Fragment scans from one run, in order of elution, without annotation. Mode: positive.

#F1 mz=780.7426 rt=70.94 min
184.0728;999
374.3484;198
138.1051;188
272.2778;188
304.7006;174
142.0430;165
145.1366;163
624.1947;162
162.7989;160
714.2017;159
465.2733;157
102.9160;154
535.7302;148
626.5578;145

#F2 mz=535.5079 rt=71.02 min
307.3067;999
281.2009;826
517.4796;768
289.2802;550
225.2195;435
237.2706;379
263.3137;345
123.1474;322
461.6703;309
135.0975;263
295.2747;256
279.2837;241
141.1221;233
518.5302;227

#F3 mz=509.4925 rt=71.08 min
491.3348;999
451.0822;696
281.2415;679
492.3715;475
155.1405;229
169.1178;227
269.3260;220
211.2189;203
225.2537;182
455.5166;179
452.0284;170
454.4925;134
127.1604;126
300.3761;118

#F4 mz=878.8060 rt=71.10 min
578.6226;999
579.5990;957
605.6318;455
604.6531;398
577.6537;310
861.8703;277
603.6420;125
860.8315;36

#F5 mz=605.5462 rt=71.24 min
265.2740;999
266.2762;654
321.3362;223
322.3347;219
247.2530;218
530.6591;203
340.3566;166
267.2742;154
248.2643;146
339.3444;112
531.6113;100
135.0640;93
341.3948;75
149.1048;74

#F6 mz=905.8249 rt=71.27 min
605.6482;999
606.6393;691
604.6459;562
888.8632;323
603.6752;132
887.8762;63
577.6372;31

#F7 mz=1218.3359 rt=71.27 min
609.6738;999
610.6770;582
608.6713;470
611.6807;68

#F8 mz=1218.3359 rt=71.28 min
609.8350;999
609.0178;706
610.7142;308

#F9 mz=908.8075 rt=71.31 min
563.6055;999
625.6106;530
891.8397;487
626.5944;247
651.6240;198
609.6111;114
603.7405;40
311.2905;38
649.6042;38
623.6027;36
627.6979;32
635.6656;31

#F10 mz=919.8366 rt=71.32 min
863.9457;999
577.6984;555
590.7745;376
902.0473;339
859.8727;219
636.7122;218
603.6545;201
591.7938;193
637.7877;190
901.2190;175
589.6960;166
635.7165;143
903.0759;123
807.8493;120

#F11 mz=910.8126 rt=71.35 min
627.5226;999
626.5188;985
605.5423;974
184.0735;925
604.5344;548
287.2368;381
313.2527;373
606.5504;294
625.5096;272
603.5181;258
628.5339;217
185.0769;208
285.2197;205
664.4277;201

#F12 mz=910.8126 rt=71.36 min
564.6218;999
893.8767;978
565.6370;951
626.6105;375
653.6342;355
627.6143;344
563.5990;314
625.6431;275
652.6756;195
611.6949;170
892.9499;143
628.6399;129
651.7963;110
610.7185;97

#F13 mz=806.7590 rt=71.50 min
184.0732;999
185.0766;172
186.0779;47
806.7512;44

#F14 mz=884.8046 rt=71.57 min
868.8945;999
538.6532;373
537.6423;240
612.6684;188
611.6500;81
626.6553;75
564.6514;43

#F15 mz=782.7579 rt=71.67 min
184.0732;999
146.9819;161
599.5039;134
321.0797;72
682.0457;56
577.5144;52
232.2311;51
105.0325;49
342.9836;48
241.7254;47
641.8098;46
155.0704;43

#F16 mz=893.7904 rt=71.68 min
563.6248;999
611.6198;486
651.6291;230
653.6586;177
593.6400;168
313.2704;160
592.6154;147
594.6406;122
875.8967;107
591.6462;90
876.9729;82
606.6740;77
637.6993;66
579.6119;64

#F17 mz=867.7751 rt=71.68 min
313.2524;999
867.7772;516
314.2557;374
201.1640;177
537.5231;120
538.5281;111
295.2412;100
215.1793;98
369.2794;65
187.1479;57
611.5425;55
612.5403;51
95.0852;50
184.0734;48

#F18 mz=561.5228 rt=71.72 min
543.6795;999
307.3068;991
289.3151;519
149.1119;175
135.0357;165
295.2735;129
219.2182;119
123.0962;112
177.1356;109
151.1123;106
205.1615;105
121.0550;104
163.0768;104
165.1425;102

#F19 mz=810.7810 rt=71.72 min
184.0733;999
537.4863;169
551.5020;74
109.1001;57
599.7374;53
264.2665;52
438.9321;46
539.8406;46
559.4998;43
494.5088;42
100.9206;42
401.0237;41
270.9861;41
657.9334;41

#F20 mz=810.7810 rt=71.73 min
537.5928;999
565.6070;588
793.9444;550
536.6022;537
564.6331;465
539.6185;393
793.1542;356
538.6019;316
510.5560;234
551.6702;229
511.5803;149
535.5843;144
791.9030;117
550.5930;104

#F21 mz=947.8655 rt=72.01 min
887.9219;999
605.6730;964
930.0499;919
603.7098;816
931.0184;762
891.9394;593
663.7230;453
618.6449;419
664.7713;419
604.8137;360
648.7843;321
929.1331;319
912.0057;302
577.8073;282

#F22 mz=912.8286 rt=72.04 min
895.8771;999
566.6299;521
567.6128;434
563.6000;300
627.5831;275
629.6987;222
565.6141;220
628.5813;214
655.6368;168
626.6028;151
895.0966;144
613.6322;132
654.6415;109
653.6619;94

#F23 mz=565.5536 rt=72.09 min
281.2581;999
239.2871;422
297.2608;401
225.2498;396
548.6411;375
547.6818;373
253.3048;310
169.1496;297
183.2296;239
155.1860;236
141.1188;226
263.3058;218
197.1946;209
547.0456;178

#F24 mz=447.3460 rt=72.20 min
289.1194;999
141.0530;765
307.2086;334
85.0641;195
99.0464;182
148.9719;56
429.4258;49
431.0142;43

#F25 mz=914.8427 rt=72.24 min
897.8799;999
566.6039;314
567.5983;294
565.6369;126
897.0952;109
613.6035;87
641.6163;80
640.6332;69
612.6147;63
629.6061;34
895.9225;31

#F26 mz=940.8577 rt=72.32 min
923.9037;999
592.6517;354
593.6355;299
923.1979;160
641.7047;112
591.5795;111
640.6506;93
655.6244;92
607.6017;51
315.2398;49
653.6218;48
652.6072;44
656.6318;42
921.9348;36

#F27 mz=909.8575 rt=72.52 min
607.6444;999
608.6195;909
606.6115;447
609.6155;423
610.6274;296
579.6112;243
635.6823;212
636.6500;182
580.5986;162
892.9274;132
581.6014;125
605.6815;109
578.5749;106
634.6479;106

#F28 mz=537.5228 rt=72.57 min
281.2551;999
519.5737;474
263.2890;391
520.4177;314
297.3726;270
141.0825;235
155.1076;232
169.1891;198
282.2201;152
239.2336;133
127.0597;131
413.7189;117
309.3784;115
504.2892;115

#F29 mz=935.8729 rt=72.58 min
635.6419;999
634.6750;894
633.6494;678
636.6555;557
607.6220;506
606.6175;452
605.6072;447
918.9341;435
661.6759;331
632.6558;313
579.6100;308
608.6584;302
662.6813;247
917.9640;243

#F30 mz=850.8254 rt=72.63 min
577.5504;999
551.5383;579
549.5320;122
833.9265;89
579.6617;69
605.6416;63

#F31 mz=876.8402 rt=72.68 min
577.6057;999
603.6169;473
859.8404;159
575.6145;55
605.6216;44

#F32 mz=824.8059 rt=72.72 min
184.0731;999
551.5006;590
175.1107;83
239.2381;75
123.1170;73
550.4951;69
577.5298;64
403.1076;63
440.0764;59
821.0428;55
574.6682;55
206.9480;55
416.5018;55
704.5720;55

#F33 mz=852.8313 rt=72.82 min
579.6355;999
578.6304;456
551.5990;417
552.6562;296
553.5840;284
793.7524;227
577.5844;129
834.9720;118
835.9370;99
550.6010;81
607.6973;73
606.7372;36
793.0304;34
711.6782;34

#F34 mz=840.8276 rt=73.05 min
822.8844;999
567.6978;334
823.8760;238
809.2660;225
552.7873;134
781.8430;101
655.7200;98
780.9491;97
585.7213;84
601.7999;83
565.9497;82
584.5204;80
183.9940;79
614.8940;70

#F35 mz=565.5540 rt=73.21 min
370.4396;999
548.5716;586
329.1390;342
310.3470;334
549.6044;187
253.2191;165
281.3298;158
478.7031;137
141.1338;115
155.1498;112
291.3186;91
297.3047;81
510.6099;64
239.3003;59

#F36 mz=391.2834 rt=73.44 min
148.9594;999
279.1736;988
113.0769;296
167.0172;223
261.0189;170
373.3932;128
71.0753;117

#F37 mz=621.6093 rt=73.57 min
364.4014;999
363.3805;853
281.2325;361
603.6015;341
309.3334;331
338.3786;327
169.1180;319
211.1846;303
197.1680;302
374.3810;261
282.3321;260
155.1423;250
183.2115;218
604.5988;208

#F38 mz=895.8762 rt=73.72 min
877.8967;999
878.9281;377
836.8227;273
622.8419;177
636.6026;165
621.8903;116
608.7202;112
563.7183;109
756.0219;94
814.1135;88
838.0007;88
699.7860;87
807.7744;86
833.6357;84

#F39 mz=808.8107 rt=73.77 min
184.0732;999
479.4818;514
367.3573;474
423.4201;456
451.4509;416
339.3260;399
507.5131;383
311.2950;238
395.3888;219
353.3388;138
285.2791;126
313.3101;125
535.5406;111
425.4312;89

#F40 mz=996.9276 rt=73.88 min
979.9686;999
979.0369;410
649.8214;325
647.7762;224
651.8215;167
723.7791;124
611.8434;99
923.0875;73
650.7747;72
621.8444;69
961.1458;59
555.8080;56
962.1571;53
980.5937;50

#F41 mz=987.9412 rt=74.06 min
688.7548;999
687.7455;666
971.1492;595
970.0646;463
604.7726;449
603.7549;419
952.4408;359
425.9619;203
606.6315;184
690.8597;177
674.7170;170
969.2439;160
928.0801;148
910.5664;137

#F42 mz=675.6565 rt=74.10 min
392.4385;999
393.4660;857
373.4197;764
307.2340;586
374.4497;556
657.8556;530
419.3890;508
658.7819;227
390.8069;182
247.2433;169
179.1085;131
281.2395;128
165.1474;125
169.1671;121

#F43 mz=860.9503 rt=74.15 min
843.8292;999
842.4365;91
370.4282;44

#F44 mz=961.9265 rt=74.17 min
945.0448;999
688.7353;912
662.7380;769
661.7681;408
687.7306;320
578.7033;283
674.7693;221
606.5780;191
944.1652;185
660.7402;169
577.5888;161
648.7054;145
927.0323;130
634.7285;119

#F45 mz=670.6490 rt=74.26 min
652.7319;999
653.6583;810
635.4130;167
516.3918;126
299.1621;114
482.3422;113
425.3916;113
652.0369;106
555.5582;103
551.5726;102
612.5382;96
559.5248;91
451.2481;89
336.3032;85

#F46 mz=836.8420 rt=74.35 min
507.5748;999
451.5400;630
535.6063;510
423.4417;408
339.3708;280
563.5360;257
353.3593;211
493.5220;201
521.6221;191
819.6739;131
537.6360;107
381.4030;95
549.6963;88
777.6599;74

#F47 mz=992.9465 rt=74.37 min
693.7801;999
691.8045;826
578.6034;717
692.8392;703
606.6871;679
719.7707;647
607.7231;547
718.8774;481
690.8357;455
579.6763;365
976.0512;343
975.0667;216
690.0195;159
605.6470;153

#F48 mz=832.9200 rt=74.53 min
355.1320;999
815.9816;769
183.9931;635
815.0165;514
356.1276;335
281.1224;246
429.1772;153
535.5431;112
504.2928;106
300.2527;98
502.9547;96
185.0096;80
797.9295;66
521.6249;66

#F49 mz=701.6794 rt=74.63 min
391.4333;999
683.8209;530
373.4365;457
684.7701;259
289.2802;130
165.0904;115
433.5316;90
223.0397;88
364.3299;80
417.7394;80
323.2994;79
307.3045;79
685.7198;78
349.3524;78

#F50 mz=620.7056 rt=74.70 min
620.8597;999

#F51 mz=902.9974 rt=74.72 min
886.0746;999
885.3008;428
603.6989;420
884.1588;78
666.9838;43
601.7188;38
225.2277;35
211.1934;34
629.7007;33

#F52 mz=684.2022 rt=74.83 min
341.0175;999
359.0286;756
355.0700;616
221.0843;450
429.0887;315
149.0448;309
225.0429;289
285.0093;195
281.0508;169
400.9845;165
299.0617;139
239.0953;124
266.9992;97
207.0325;95

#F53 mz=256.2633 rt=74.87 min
238.2218;999
239.2158;920
196.2137;414
126.0774;143
220.2594;114
180.0716;99
181.0096;96
198.2247;95
170.9787;89
102.0851;89
214.1696;86
210.2395;73
88.0269;69
197.2322;66

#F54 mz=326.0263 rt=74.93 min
266.0403;999
308.2874;537
267.0530;443
309.2608;146
291.1885;111
282.9945;78
284.2547;57
265.1649;56
281.2341;52
227.9342;45
290.2496;43
268.0293;36
280.2902;34
217.2455;34

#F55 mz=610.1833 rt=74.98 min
355.0701;999
221.0843;231
281.0511;122
299.0616;91
415.0371;90
285.0095;89
400.9845;85
149.0450;77
239.0949;73
591.6628;46
266.9992;40
489.0544;39
297.3346;32

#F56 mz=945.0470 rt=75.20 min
928.0393;999
927.0854;279
926.0979;58
782.8068;47
672.1638;35
884.9672;35
645.6976;32

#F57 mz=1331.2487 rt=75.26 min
1314.2869;999
1232.4263;94
477.4736;84
1271.3097;80
1243.9208;77
722.6792;77
1147.3195;76
1304.7804;76
695.6685;70
1026.1052;70
1178.3640;70
666.7977;69
1158.2239;67
1273.4203;65

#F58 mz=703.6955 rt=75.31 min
184.0732;999
340.2929;129
339.2897;129
97.1009;67

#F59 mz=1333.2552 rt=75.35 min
1316.4148;999
1315.6124;720
478.5266;339
1275.8016;248
835.9846;221
722.7337;204
1314.5316;200
896.6063;183
1081.3949;171
549.6409;161
1004.5631;148
807.0906;135
981.0174;125
1241.4607;124

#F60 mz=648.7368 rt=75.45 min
648.9031;999

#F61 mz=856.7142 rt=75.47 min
183.9802;999
827.1033;85
838.7914;77
796.8136;69
797.7561;53
600.7328;41
798.8704;40

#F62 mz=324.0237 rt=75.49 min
265.0233;999
264.0695;917
306.2753;821
307.2681;499
266.0397;194
278.0938;161
268.2467;100
212.1446;73
210.1282;66
208.2025;66
308.2897;57
251.0946;51
267.1639;50
178.0749;50

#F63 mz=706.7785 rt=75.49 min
300.3261;999
184.0734;318
338.3784;107

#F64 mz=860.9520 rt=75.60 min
860.9509;999
300.3260;249
356.3888;166
184.0732;154
296.3312;68
842.9399;47
352.3937;40
185.0766;26
282.3157;24
328.3577;23
338.3784;17
272.2950;10
186.0784;8

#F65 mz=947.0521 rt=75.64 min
930.0733;999
947.0506;689
673.7745;226
929.0681;201
661.7236;84
619.7177;61
937.8613;54
672.7758;46
645.9004;45
623.8264;41
886.8147;40
420.4727;38
911.0387;36
875.8465;36

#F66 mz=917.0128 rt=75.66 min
900.1761;999
899.0858;700
857.8357;272
859.1149;113
617.6443;85
864.3630;82
540.9225;80
309.1235;75
856.6443;72
874.4350;70
633.6202;69
534.5907;69
592.8385;66
754.9957;64

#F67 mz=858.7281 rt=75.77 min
183.9790;999
840.8379;105
841.7354;48
602.5599;44
827.2095;40
594.5899;36
419.4619;33
185.0085;33
815.8903;31

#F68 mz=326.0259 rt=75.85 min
266.0631;999
266.9553;543
308.2808;436
309.3051;233
280.1785;77
284.0814;68
290.3468;55
265.1000;45
264.2876;45
291.2695;44
272.2328;42
123.9554;40
190.1626;38
262.1492;38

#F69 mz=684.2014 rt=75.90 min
341.0175;999
359.0285;752
221.0844;525
149.0448;508
225.0431;388
355.0701;363
285.0095;347
281.0511;242
400.9843;201
266.9990;177
299.0613;173
239.0952;147
147.0656;142
207.0324;137

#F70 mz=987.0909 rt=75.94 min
969.9297;999
968.5081;165
603.4492;134
687.8954;125
685.7865;52
952.0658;38
840.9277;35
929.1494;35
852.7148;35
757.1385;31

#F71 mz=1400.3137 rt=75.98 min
1383.4899;999
1382.7734;301
1340.2966;170
998.1232;168
381.4012;168
1355.5641;164
1227.3060;152
1314.5464;147
955.1805;143
1213.7178;136
421.4840;133
1273.3260;127
682.8083;124
724.6726;123

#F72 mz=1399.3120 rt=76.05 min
1382.5034;999
1300.6566;301
407.3415;292
1381.6926;273
848.1698;244
517.5803;241
1090.5955;233
1287.0576;229
605.6953;194
760.0935;188
1363.8363;187
1340.9028;178
665.8113;176
1015.0815;170

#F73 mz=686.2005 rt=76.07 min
343.0158;999
341.0173;749
359.0280;726
361.0260;704
357.0674;651
221.0846;628
355.0706;596
149.0450;461
431.0875;430
225.0436;416
342.0176;390
360.0284;294
356.0704;226
281.0509;226

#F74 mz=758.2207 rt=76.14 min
184.0733;999
281.0511;431
299.0616;306
341.0176;305
149.0447;265
359.0285;237
415.0367;232
221.0845;206
355.0699;193
225.0430;126
429.0891;86
344.9772;71
147.0656;66
239.0952;58

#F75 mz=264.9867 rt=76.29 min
247.2459;999
149.0359;73
163.1482;57
95.1160;53
135.0891;53
109.1149;49
205.1249;45
137.1211;44
165.1543;42
223.1246;39
97.0668;39

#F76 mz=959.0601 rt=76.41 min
959.0626;999
941.0442;84
872.6289;69
847.7121;68
479.3401;65
532.8152;63
213.0473;63
411.1362;60
529.9666;59
537.4505;59
238.0094;54
551.9648;51
108.9262;48

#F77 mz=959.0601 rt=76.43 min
942.2116;999
941.3052;531
603.5550;162
796.9070;108
677.6482;103
197.2262;96
576.6473;94
899.1000;81
928.9741;67
660.9698;64
624.5206;60
463.7261;59
647.4348;58
648.0746;58

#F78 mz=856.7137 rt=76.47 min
183.9898;999
839.0871;156
797.6446;98
798.6669;47
599.5573;42
847.7521;41
629.4612;38
592.5754;34
576.8610;34
600.6433;32
796.5214;32

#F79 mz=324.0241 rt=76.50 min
265.0480;999
306.3263;964
264.1572;882
266.0522;348
307.2923;327
305.2306;179
288.3252;130
278.3129;125
192.1426;106
282.3282;93
289.2271;91
180.1004;84
223.2705;77
181.0881;74

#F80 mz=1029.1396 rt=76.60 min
1012.2363;999
1011.3900;506
453.0972;163
867.7580;152
944.5721;138
886.6733;107
966.5706;94
1010.1140;84
952.8272;82
574.6356;79
970.7811;73
882.9276;63
331.0619;62
452.2510;55

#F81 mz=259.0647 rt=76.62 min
241.2415;999
217.1409;710
199.1164;295
175.1975;198
242.0967;192
185.1485;177
231.0191;156
159.0873;136
177.1961;135
171.1203;131
157.0084;127
251.2271;119
216.1644;117
188.2274;112

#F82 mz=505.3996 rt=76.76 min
487.4110;999
496.9807;340
488.3289;290
429.2974;183
460.4620;153
375.3547;152
445.6668;129
459.6518;126
295.2607;107
447.2738;106
469.4929;104
497.5987;99
417.4068;99
373.3935;81

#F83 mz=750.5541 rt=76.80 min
364.4079;999
390.3015;745
387.3835;469
732.8091;318
392.4557;198
707.6134;170
361.4095;160
609.7563;140
626.7569;58
359.4223;57
702.8236;51
692.4230;50
689.8902;45
510.4847;42

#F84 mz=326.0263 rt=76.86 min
265.9673;999
266.9507;373
308.2541;337
309.2660;156
251.1470;106
284.2743;43
180.1776;42
281.2813;40
268.0000;38
269.2292;36

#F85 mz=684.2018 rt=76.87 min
341.0175;999
359.0285;759
355.0698;669
221.0843;503
429.0883;360
225.0430;300
149.0448;253
285.0096;183
400.9846;161
281.0513;156
239.0949;127
299.0613;126
207.0317;87
266.9987;83

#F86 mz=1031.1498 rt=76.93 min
1014.1786;999
1013.1847;345
643.6989;270
784.9711;201
971.9521;137
574.5912;135
601.5427;127
739.4463;125
958.7905;112
729.7769;112
1005.1592;109
606.8101;101
197.2216;100
772.8618;93

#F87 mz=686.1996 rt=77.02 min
343.0156;999
341.0172;889
361.0253;825
355.0696;817
357.0677;781
359.0283;761
221.0845;749
149.0446;616
431.0872;551
360.0283;493
342.0180;453
225.0433;416
285.0095;336
223.0799;296

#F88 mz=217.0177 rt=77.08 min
199.0783;999
155.0284;981
173.0303;767
157.0780;679
175.0394;228
157.9837;168
181.0132;128
181.9526;121
111.0732;100
114.1106;93
58.9616;77
159.0867;74
132.9061;73
89.1079;57

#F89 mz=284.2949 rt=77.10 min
267.3004;999
249.2865;501
266.2939;284
224.1926;61
200.1832;44
225.2178;38
164.1911;32
98.1179;30

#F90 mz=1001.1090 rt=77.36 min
984.1193;999
983.1583;458
691.6332;392
965.3450;378
919.1331;377
940.8134;356
717.6664;340
985.0380;260
868.0703;238
932.7011;214
769.6423;206
968.9775;202
941.7297;195
943.5739;193

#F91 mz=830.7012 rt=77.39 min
183.9845;999
689.7971;144
812.7753;63
771.7214;41
813.6102;40

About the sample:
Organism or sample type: Homo sapiens
Acquired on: LTQ Orbitrap Velos
Treatment: MERS-CoV delta16 mutant infection
Time: 12 hours
Material: Calu-3 2B4 cells
Method: lipidomics, positive mode
Title: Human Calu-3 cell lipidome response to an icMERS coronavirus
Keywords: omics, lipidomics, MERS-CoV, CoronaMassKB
